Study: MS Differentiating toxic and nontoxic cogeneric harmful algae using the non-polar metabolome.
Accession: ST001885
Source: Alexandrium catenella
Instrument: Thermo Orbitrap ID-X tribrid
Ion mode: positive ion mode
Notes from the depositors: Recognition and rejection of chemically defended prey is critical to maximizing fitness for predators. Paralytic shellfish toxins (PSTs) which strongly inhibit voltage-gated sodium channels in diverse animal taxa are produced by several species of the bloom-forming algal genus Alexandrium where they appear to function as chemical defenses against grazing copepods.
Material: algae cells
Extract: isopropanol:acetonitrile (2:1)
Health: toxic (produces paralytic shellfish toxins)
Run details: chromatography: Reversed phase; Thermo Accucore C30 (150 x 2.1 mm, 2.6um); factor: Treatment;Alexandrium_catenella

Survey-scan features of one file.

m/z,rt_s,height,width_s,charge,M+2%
920.864,557,1.7e6,6,1,-
910.822,557,1.6e6,4,1,22
1098.963,557,1.2e6,6,1,-
577.519,557,1.1e6,4,1,-
951.760,557,9.4e5,6,1,-
919.844,557,9.3e5,4,-,-
549.488,557,4.8e5,4,-,-
1713.585,558,3.4e6,3,1,54
1080.895,558,2.2e6,5,1,34
579.535,558,1.3e6,4,1,-
1030.880,558,1.1e6,5,1,-
822.755,558,9.9e5,3,-,-
173.448,558,9.9e5,4,-,-
922.786,558,9.6e5,6,1,-
1022.932,558,9.3e5,4,1,-
848.771,558,8.2e5,4,1,-
894.754,558,8.2e5,6,-,-
899.746,558,6.8e5,7,-,-
868.740,558,4.6e5,9,-,-
1480.325,558,3.8e5,4,1,-
922.880,559,2.2e6,3,1,31
937.899,559,1.4e6,4,1,-
1718.541,559,6.0e5,4,1,62
1150.987,559,6.7e5,5,-,-
857.757,560,1.2e6,5,1,-
1125.976,560,6.9e5,6,1,-
1048.948,560,3.1e6,8,1,22
1074.964,560,2.8e6,9,1,-
1006.895,560,1.9e6,3,1,29
1079.919,560,7.8e5,6,1,-
806.797,560,5.3e5,4,1,-
794.681,561,1.3e6,4,1,18
1053.903,561,7.2e5,7,1,-
1133.042,561,4.2e5,7,-,-
1120.030,561,4.1e5,10,-,-
1127.919,562,1.6e6,6,1,31
955.852,562,1.3e6,7,1,-
1153.935,562,6.4e5,6,1,-
1148.979,562,3.5e6,7,1,-
1193.042,562,1.1e6,6,1,-
1020.874,562,1.1e6,4,1,29
1207.057,562,8.3e5,5,1,-
1315.203,562,4.8e5,3,1,49
1219.057,562,4.3e5,8,-,-
1145.042,563,4.1e5,9,1,-
1277.042,563,3.9e5,5,1,44
1100.979,564,4.0e6,4,1,27
1155.950,564,2.4e6,6,1,36
1235.089,564,1.2e6,7,1,44
413.266,564,1.1e6,9,1,-
956.864,564,9.9e5,4,1,25
1105.935,564,9.1e5,4,1,-
1174.995,564,5.6e5,10,-,-
1090.974,564,5.2e5,4,1,26
1119.026,564,4.8e5,8,-,-
1221.073,564,1.4e6,7,1,43
1171.057,564,6.8e5,5,1,34
1185.073,564,5.1e5,5,1,-
1076.958,564,4.9e5,3,1,45
1129.934,565,1.1e6,4,1,38
1181.966,565,9.6e5,6,1,-
1195.057,565,8.0e5,4,1,38
1011.835,565,6.2e5,4,1,27
1261.104,565,5.6e5,5,1,48
1203.026,565,2.1e6,4,1,33
985.820,565,1.7e6,4,1,24
920.901,565,1.0e6,3,1,21
848.771,565,7.3e5,3,-,-
1247.089,565,7.0e5,6,1,-
1209.072,565,6.0e5,4,1,37
1180.020,565,5.7e5,4,-,-
1014.943,565,5.6e5,3,1,-
892.833,565,5.3e5,5,1,17
764.574,565,5.2e5,142,1,22
916.869,565,4.2e5,4,1,27
822.713,565,3.8e5,5,1,-
954.849,566,2.0e6,7,-,-
1050.943,566,1.6e6,3,1,37
906.885,566,1.4e6,3,1,21
1064.958,566,1.4e6,3,1,30
841.762,566,9.5e5,3,1,21
922.786,566,8.0e5,3,1,15
822.755,566,7.7e5,4,-,-
974.948,566,7.0e5,4,1,28
750.559,566,6.8e5,12,1,19
894.755,566,5.8e5,4,-,-
895.809,566,5.0e5,4,1,-
1000.927,566,4.8e5,4,1,-
537.524,566,4.1e5,3,1,-
1058.911,566,1.2e6,3,1,26
960.932,566,1.2e6,3,1,15
880.870,566,1.1e6,3,1,24
864.838,566,1.0e6,3,1,16
894.885,566,7.6e5,3,1,25
815.747,566,7.0e5,3,1,26
1329.073,566,4.9e5,4,1,57
1303.058,567,1.1e6,4,1,49
464.373,567,5.9e5,145,-,-
1081.935,569,2.2e6,4,1,26
1161.073,569,1.6e6,4,1,40
